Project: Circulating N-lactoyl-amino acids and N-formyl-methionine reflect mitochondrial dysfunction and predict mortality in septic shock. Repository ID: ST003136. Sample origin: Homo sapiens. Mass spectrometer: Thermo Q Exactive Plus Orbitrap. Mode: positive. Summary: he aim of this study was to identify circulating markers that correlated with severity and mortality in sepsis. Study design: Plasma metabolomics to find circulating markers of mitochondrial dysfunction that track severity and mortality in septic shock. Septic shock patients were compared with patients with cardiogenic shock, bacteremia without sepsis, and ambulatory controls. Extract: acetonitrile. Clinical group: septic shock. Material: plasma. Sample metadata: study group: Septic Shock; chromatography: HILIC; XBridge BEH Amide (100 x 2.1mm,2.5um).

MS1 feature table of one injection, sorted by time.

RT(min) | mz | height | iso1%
3.62 | 312.547 | 6.0e4 | -
3.62 | 195.138 | 5.2e4 | -
3.64 | 100.051 | 1.2e6 | -
3.64 | 160.076 | 1.1e6 | -
3.64 | 547.304 | 9.0e5 | 31
3.64 | 432.311 | 8.9e5 | 32
3.64 | 458.347 | 4.2e5 | -
3.64 | 254.103 | 3.3e5 | -
3.64 | 177.102 | 2.2e5 | -
3.64 | 464.192 | 2.0e5 | -
3.64 | 530.278 | 1.9e5 | -
3.64 | 478.197 | 1.8e5 | -
3.64 | 219.076 | 1.5e5 | -
3.64 | 454.292 | 1.4e5 | -
3.64 | 92.057 | 1.4e5 | -
3.64 | 369.129 | 1.3e5 | -
3.64 | 597.364 | 1.3e5 | -
3.64 | 107.049 | 1.1e5 | -
3.64 | 79.672 | 9.3e4 | -
3.64 | 165.091 | 9.3e4 | -
3.64 | 123.044 | 5.7e4 | -
3.64 | 123.989 | 5.5e4 | -
3.66 | 83.060 | 6.3e5 | -
3.66 | 118.123 | 6.0e5 | 7
3.66 | 653.354 | 5.1e5 | 35
3.66 | 545.315 | 4.4e5 | -
3.66 | 550.062 | 2.8e5 | -
3.66 | 102.055 | 2.5e5 | -
3.66 | 301.139 | 2.5e5 | -
3.66 | 630.421 | 2.2e5 | -
3.66 | 141.999 | 1.8e5 | -
3.66 | 120.011 | 1.2e5 | -
3.66 | 341.045 | 1.2e5 | -
3.66 | 226.108 | 1.2e5 | -
3.66 | 150.055 | 1.1e5 | -
3.66 | 98.071 | 1.0e5 | -
3.66 | 93.065 | 8.3e4 | -
3.66 | 234.041 | 7.5e4 | -
3.66 | 111.092 | 5.5e4 | -
3.67 | 190.097 | 1.2e6 | -
3.67 | 342.044 | 1.0e6 | -
3.67 | 177.043 | 1.0e6 | -
3.67 | 101.071 | 1.0e6 | -
3.67 | 219.113 | 8.9e5 | 15
3.67 | 442.059 | 7.4e5 | -
3.67 | 389.056 | 6.3e5 | -
3.67 | 158.154 | 4.7e5 | -
3.67 | 220.097 | 4.5e5 | -
3.67 | 378.177 | 3.3e5 | -
3.67 | 344.041 | 2.7e5 | -
3.67 | 303.074 | 2.6e5 | -
3.67 | 267.486 | 2.3e5 | -
3.67 | 170.045 | 2.2e5 | -
3.67 | 449.337 | 2.2e5 | -
3.67 | 262.783 | 2.1e5 | -
3.67 | 364.161 | 2.1e5 | -
3.67 | 289.067 | 2.1e5 | -
3.67 | 660.063 | 1.9e5 | -
3.67 | 173.071 | 1.8e5 | -
3.67 | 121.028 | 1.8e5 | -
3.67 | 119.049 | 1.8e5 | -
3.67 | 237.123 | 1.6e5 | -
3.67 | 202.086 | 1.5e5 | -
3.67 | 85.028 | 1.5e5 | -
3.67 | 383.331 | 1.3e5 | -
3.67 | 875.072 | 1.3e5 | 60
3.67 | 417.554 | 1.3e5 | -
3.67 | 95.013 | 1.2e5 | -
3.67 | 603.064 | 1.2e5 | -
3.67 | 344.243 | 1.1e5 | -
3.67 | 113.071 | 1.1e5 | -
3.67 | 392.050 | 1.1e5 | -
3.67 | 316.095 | 1.0e5 | -
3.67 | 207.113 | 9.0e4 | -
3.67 | 192.065 | 7.1e4 | -
3.67 | 132.065 | 7.1e4 | -
3.67 | 79.894 | 5.7e4 | -
3.67 | 97.076 | 5.4e4 | -
3.67 | 720.019 | 5.4e4 | -
3.69 | 501.053 | 1.2e6 | -
3.69 | 391.053 | 1.1e6 | -
3.69 | 497.059 | 1.1e6 | -
3.69 | 285.047 | 1.0e6 | -
3.69 | 393.050 | 9.9e5 | -
3.69 | 179.041 | 9.3e5 | -
3.69 | 554.057 | 7.6e5 | 32
3.69 | 310.176 | 7.1e5 | -
3.69 | 707.076 | 6.4e5 | -
3.69 | 287.044 | 6.3e5 | -
3.69 | 450.048 | 6.2e5 | -
3.69 | 503.050 | 6.1e5 | -
3.69 | 552.059 | 5.9e5 | -
3.69 | 283.050 | 5.5e5 | -
3.69 | 95.024 | 5.5e5 | -
3.69 | 553.058 | 5.5e5 | -
3.69 | 127.050 | 5.4e5 | -
3.69 | 113.035 | 5.3e5 | -
3.69 | 721.055 | 5.0e5 | -
3.69 | 551.061 | 4.1e5 | -
3.69 | 495.062 | 4.0e5 | -
3.69 | 181.038 | 3.9e5 | -
3.69 | 79.228 | 3.7e5 | -
3.69 | 91.052 | 3.2e5 | -
3.69 | 319.165 | 3.2e5 | -
3.69 | 249.076 | 2.8e5 | -
3.69 | 79.450 | 2.7e5 | -
3.69 | 79.006 | 2.7e5 | -
3.69 | 159.076 | 2.5e5 | -
3.69 | 397.044 | 2.5e5 | -
3.69 | 339.048 | 2.4e5 | -
3.69 | 605.061 | 2.3e5 | 40
3.69 | 128.045 | 2.2e5 | -
3.69 | 289.040 | 2.2e5 | -
3.69 | 609.055 | 2.0e5 | -
3.69 | 232.044 | 2.0e5 | -
3.69 | 387.165 | 2.0e5 | -
3.69 | 872.076 | 1.9e5 | 77
3.69 | 452.045 | 1.9e5 | -
3.69 | 445.054 | 1.9e5 | -
3.69 | 662.061 | 1.8e5 | -
3.69 | 105.070 | 1.6e5 | -
3.69 | 447.051 | 1.6e5 | -
3.69 | 505.048 | 1.6e5 | -
3.69 | 230.046 | 1.5e5 | -
3.69 | 98.060 | 1.5e5 | -
3.69 | 124.039 | 1.5e5 | -
3.69 | 337.051 | 1.4e5 | -
3.69 | 168.033 | 1.4e5 | -
3.69 | 404.101 | 1.3e5 | -
3.69 | 664.057 | 1.2e5 | -
3.69 | 145.069 | 1.1e5 | -
3.69 | 311.548 | 9.8e4 | -
3.69 | 149.096 | 8.8e4 | -
3.69 | 871.076 | 8.7e4 | -
3.69 | 71.037 | 8.5e4 | -
3.69 | 90.055 | 7.9e4 | -
3.69 | 199.181 | 6.7e4 | -
3.69 | 611.053 | 6.5e4 | -
3.69 | 148.039 | 6.2e4 | -
3.69 | 157.072 | 5.2e4 | -
3.71 | 100.051 | 1.3e6 | -
3.71 | 456.332 | 1.0e6 | 26
3.71 | 188.128 | 6.4e5 | -
3.71 | 224.092 | 6.0e5 | -
3.71 | 144.066 | 5.0e5 | -
3.71 | 175.112 | 3.6e5 | -
3.71 | 194.066 | 2.9e5 | -
3.71 | 182.081 | 2.8e5 | -
3.71 | 160.097 | 2.8e5 | -
3.71 | 172.097 | 2.7e5 | -
3.71 | 76.039 | 2.5e5 | -
3.71 | 138.055 | 2.3e5 | -
3.71 | 126.022 | 2.1e5 | -
3.71 | 198.043 | 2.1e5 | -
3.71 | 146.081 | 2.0e5 | -
3.71 | 500.285 | 1.9e5 | -
3.71 | 167.107 | 1.9e5 | -
3.71 | 157.061 | 1.8e5 | -
3.71 | 99.055 | 1.7e5 | -
3.71 | 199.082 | 1.7e5 | -
3.71 | 468.153 | 1.7e5 | -
3.71 | 214.108 | 1.6e5 | -
3.71 | 181.072 | 1.6e5 | -
3.71 | 141.018 | 1.6e5 | -
3.71 | 272.185 | 1.5e5 | -
3.71 | 440.137 | 1.5e5 | -
3.71 | 127.075 | 1.4e5 | -
3.71 | 155.056 | 1.3e5 | -
3.71 | 370.063 | 1.2e5 | -
3.71 | 171.102 | 1.1e5 | -
3.71 | 109.065 | 1.1e5 | -
3.71 | 137.060 | 9.3e4 | -
3.71 | 154.050 | 9.2e4 | -
3.71 | 155.070 | 8.4e4 | -
3.71 | 72.081 | 8.2e4 | -
3.71 | 95.086 | 7.7e4 | -
3.71 | 271.226 | 6.7e4 | -
3.71 | 128.107 | 6.6e4 | -
3.71 | 145.032 | 5.5e4 | -
3.73 | 170.118 | 1.3e6 | -
3.73 | 330.227 | 1.0e6 | 21
3.73 | 153.041 | 6.6e5 | -
3.73 | 204.087 | 5.6e5 | -
3.73 | 259.050 | 5.6e5 | -
3.73 | 445.595 | 4.6e5 | 49
3.73 | 113.060 | 4.4e5 | -
3.73 | 255.097 | 4.1e5 | -
3.73 | 170.970 | 4.1e5 | -
3.73 | 186.076 | 3.2e5 | -
3.73 | 142.123 | 2.5e5 | -
3.73 | 149.081 | 2.4e5 | -
3.73 | 236.095 | 1.8e5 | -
3.73 | 262.111 | 1.7e5 | -
3.73 | 206.085 | 1.5e5 | -
3.73 | 217.107 | 1.2e5 | -
3.73 | 747.850 | 1.2e5 | -
3.73 | 131.070 | 1.2e5 | -
3.73 | 135.080 | 1.0e5 | -
3.73 | 190.107 | 9.7e4 | -
3.73 | 109.101 | 8.1e4 | -
3.73 | 141.066 | 7.8e4 | -
3.73 | 441.144 | 7.4e4 | -
3.73 | 126.055 | 6.9e4 | -
3.73 | 101.060 | 6.3e4 | -
3.73 | 221.041 | 6.1e4 | -
3.73 | 230.140 | 6.0e4 | -
3.75 | 544.311 | 1.4e6 | -
3.75 | 271.092 | 8.4e5 | 13
3.75 | 315.232 | 6.3e5 | 21
3.75 | 297.221 | 3.6e5 | -
3.75 | 294.145 | 3.5e5 | -
3.75 | 394.172 | 2.8e5 | -
3.75 | 351.253 | 2.7e5 | -
3.75 | 764.877 | 2.5e5 | -
3.75 | 277.118 | 2.1e5 | -
3.75 | 238.107 | 1.5e5 | -
3.75 | 337.175 | 1.5e5 | -
3.75 | 282.133 | 1.3e5 | -
3.75 | 102.066 | 1.2e5 | -
3.75 | 301.119 | 1.1e5 | -
3.75 | 204.123 | 9.5e4 | -
3.75 | 184.097 | 8.4e4 | -
3.75 | 176.128 | 7.0e4 | -
3.75 | 92.037 | 6.5e4 | -
3.77 | 268.075 | 8.1e5 | 11
3.77 | 175.071 | 4.0e5 | -
3.77 | 174.113 | 1.9e5 | -
3.77 | 229.155 | 1.8e5 | -
3.77 | 286.139 | 1.7e5 | -
3.77 | 466.316 | 1.5e5 | -
3.77 | 230.102 | 1.4e5 | -
3.77 | 193.086 | 1.3e5 | -
3.77 | 256.224 | 1.3e5 | -
3.77 | 393.223 | 8.3e4 | -
3.77 | 123.055 | 7.0e4 | -
3.79 | 364.196 | 5.6e5 | 16
3.79 | 239.091 | 5.2e5 | -
3.79 | 221.081 | 4.6e5 | -
3.79 | 150.113 | 3.9e5 | -
3.79 | 254.220 | 3.8e5 | -
3.79 | 316.087 | 3.6e5 | -
3.79 | 85.028 | 3.5e5 | -
3.79 | 256.118 | 3.4e5 | -
3.79 | 454.316 | 2.4e5 | -
3.79 | 153.127 | 2.2e5 | -
3.79 | 135.117 | 2.1e5 | -
3.79 | 311.149 | 1.9e5 | -
3.79 | 347.170 | 1.9e5 | -
3.79 | 252.125 | 1.5e5 | -
3.79 | 324.146 | 1.5e5 | -
3.79 | 107.086 | 1.4e5 | -
3.79 | 184.061 | 1.0e5 | -
3.79 | 108.081 | 1.0e5 | -
3.81 | 128.071 | 1.2e6 | 7
3.81 | 186.113 | 1.2e6 | 9
3.81 | 180.102 | 4.3e5 | 12
3.81 | 244.066 | 3.8e5 | -
3.81 | 120.044 | 2.5e5 | -
3.81 | 262.960 | 1.8e5 | -
3.81 | 173.096 | 1.7e5 | -
3.81 | 531.310 | 1.6e5 | 34
3.81 | 555.310 | 1.1e5 | -
3.81 | 253.109 | 9.7e4 | -
3.81 | 187.097 | 9.1e4 | -
3.81 | 243.069 | 8.8e4 | -
3.81 | 270.135 | 7.4e4 | -
3.81 | 189.069 | 7.4e4 | -
3.81 | 257.150 | 6.0e4 | -
3.81 | 93.070 | 5.4e4 | -
3.81 | 320.918 | 5.2e4 | -
3.83 | 146.118 | 6.0e5 | -
3.83 | 100.112 | 4.2e5 | -
3.83 | 212.113 | 4.1e5 | -
3.83 | 246.043 | 2.6e5 | -
3.83 | 264.054 | 2.2e5 | -
3.83 | 231.134 | 1.7e5 | -
3.83 | 808.904 | 1.5e5 | -
3.83 | 275.160 | 1.5e5 | -
3.83 | 538.149 | 1.5e5 | -
3.83 | 221.092 | 1.4e5 | -
3.83 | 180.087 | 1.3e5 | -
3.83 | 145.050 | 1.3e5 | -
3.83 | 408.180 | 1.3e5 | -
3.83 | 100.022 | 1.2e5 | -
3.83 | 534.107 | 1.1e5 | -
3.83 | 299.139 | 1.0e5 | -
3.83 | 484.244 | 9.5e4 | -
3.83 | 229.118 | 8.4e4 | -
3.83 | 315.090 | 8.1e4 | -
3.83 | 791.877 | 8.0e4 | -
3.83 | 97.029 | 7.2e4 | -
3.83 | 127.039 | 6.8e4 | -
3.83 | 156.077 | 6.7e4 | -
3.83 | 277.208 | 5.7e4 | -
3.83 | 328.121 | 5.6e4 | -
3.85 | 458.148 | 8.9e5 | 22
3.85 | 80.948 | 7.1e5 | -
3.85 | 346.064 | 5.0e5 | -
3.85 | 143.107 | 4.8e5 | -
3.85 | 118.065 | 4.6e5 | -
3.85 | 360.069 | 4.6e5 | -
3.85 | 309.133 | 4.5e5 | -
3.85 | 137.046 | 4.4e5 | -
3.85 | 269.139 | 3.2e5 | -
3.85 | 298.115 | 2.9e5 | -
3.85 | 337.143 | 2.7e5 | -
3.85 | 355.113 | 2.5e5 | -
3.85 | 166.072 | 2.0e5 | -
3.85 | 413.070 | 1.9e5 | -
3.85 | 125.096 | 1.9e5 | -
3.85 | 528.317 | 1.5e5 | -
3.85 | 206.118 | 1.1e5 | -
3.85 | 308.017 | 1.1e5 | -
3.85 | 549.267 | 1.1e5 | -
3.85 | 89.035 | 1.0e5 | -
3.85 | 530.333 | 9.7e4 | -
3.85 | 198.862 | 9.1e4 | -
3.85 | 343.005 | 8.5e4 | -
3.85 | 110.071 | 7.4e4 | -
3.85 | 269.088 | 7.0e4 | -
3.85 | 284.149 | 7.0e4 | -
3.85 | 256.821 | 6.2e4 | -
3.85 | 312.155 | 5.9e4 | -
3.85 | 345.003 | 5.8e4 | -
3.85 | 112.896 | 5.7e4 | -
3.85 | 98.919 | 5.6e4 | -
3.85 | 254.824 | 5.2e4 | -
3.87 | 217.068 | 1.1e6 | -
3.87 | 257.226 | 5.6e5 | -
3.87 | 331.115 | 2.9e5 | -
3.87 | 82.945 | 2.6e5 | -
3.87 | 225.061 | 2.1e5 | -
3.87 | 134.060 | 1.8e5 | -
3.87 | 125.071 | 1.7e5 | -
3.87 | 96.922 | 1.7e5 | -
3.87 | 354.191 | 1.7e5 | -
3.87 | 161.117 | 1.2e5 | -
3.87 | 251.075 | 1.1e5 | -
3.87 | 249.021 | 9.9e4 | -
3.87 | 321.042 | 9.4e4 | -
3.87 | 222.076 | 9.1e4 | -
3.87 | 218.043 | 8.7e4 | -
3.87 | 138.907 | 8.4e4 | -
3.87 | 271.075 | 8.4e4 | -
3.87 | 261.073 | 7.0e4 | -
3.87 | 148.097 | 5.5e4 | -
3.87 | 710.378 | 5.5e4 | -
3.87 | 140.904 | 5.2e4 | -
3.89 | 245.096 | 3.6e5 | 10
3.89 | 170.081 | 1.6e5 | -
3.89 | 291.068 | 1.2e5 | -
3.89 | 149.081 | 1.1e5 | -
3.89 | 274.165 | 1.1e5 | -
3.89 | 189.087 | 1.0e5 | -
3.89 | 173.129 | 9.6e4 | -
3.89 | 593.334 | 8.6e4 | -
3.89 | 367.186 | 7.5e4 | -
3.89 | 288.119 | 6.6e4 | -
3.89 | 262.147 | 6.1e4 | -
3.89 | 117.114 | 5.5e4 | -
3.89 | 268.152 | 5.2e4 | -
3.89 | 529.295 | 5.2e4 | -
3.91 | 171.063 | 8.5e5 | -
3.91 | 430.317 | 4.7e5 | 30
3.91 | 168.066 | 4.6e5 | -
3.91 | 134.027 | 1.3e5 | -
3.91 | 630.385 | 7.2e4 | -
3.91 | 88.022 | 6.1e4 | -
3.94 | 362.081 | 4.8e5 | -
3.94 | 263.103 | 3.5e5 | 16
3.94 | 376.270 | 3.0e5 | 22
3.94 | 173.165 | 2.9e5 | -
3.94 | 152.071 | 2.4e5 | -
3.94 | 224.128 | 2.3e5 | -
3.94 | 285.085 | 1.8e5 | -
3.94 | 326.196 | 9.7e4 | -
3.94 | 136.048 | 8.4e4 | -
3.94 | 220.119 | 8.0e4 | -
3.94 | 237.087 | 6.0e4 | -
3.94 | 189.091 | 5.2e4 | -
3.96 | 100.076 | 6.2e5 | -
3.96 | 174.113 | 4.6e5 | -
3.96 | 501.263 | 1.6e5 | -
3.96 | 238.071 | 1.5e5 | -
3.96 | 300.181 | 1.2e5 | 18
3.96 | 313.101 | 9.4e4 | -
3.96 | 196.865 | 8.2e4 | -
3.96 | 309.181 | 7.2e4 | -
3.96 | 449.179 | 5.9e4 | -
3.96 | 172.133 | 5.8e4 | -
3.98 | 189.074 | 8.6e5 | -
3.98 | 183.069 | 3.3e5 | 7
3.98 | 104.992 | 2.8e5 | -
3.98 | 474.322 | 2.6e5 | 32
3.98 | 205.051 | 2.2e5 | -
3.98 | 323.197 | 2.0e5 | -
3.98 | 416.593 | 1.8e5 | 35
3.98 | 158.027 | 1.6e5 | -
3.98 | 325.176 | 1.5e5 | -
3.98 | 275.106 | 1.1e5 | -
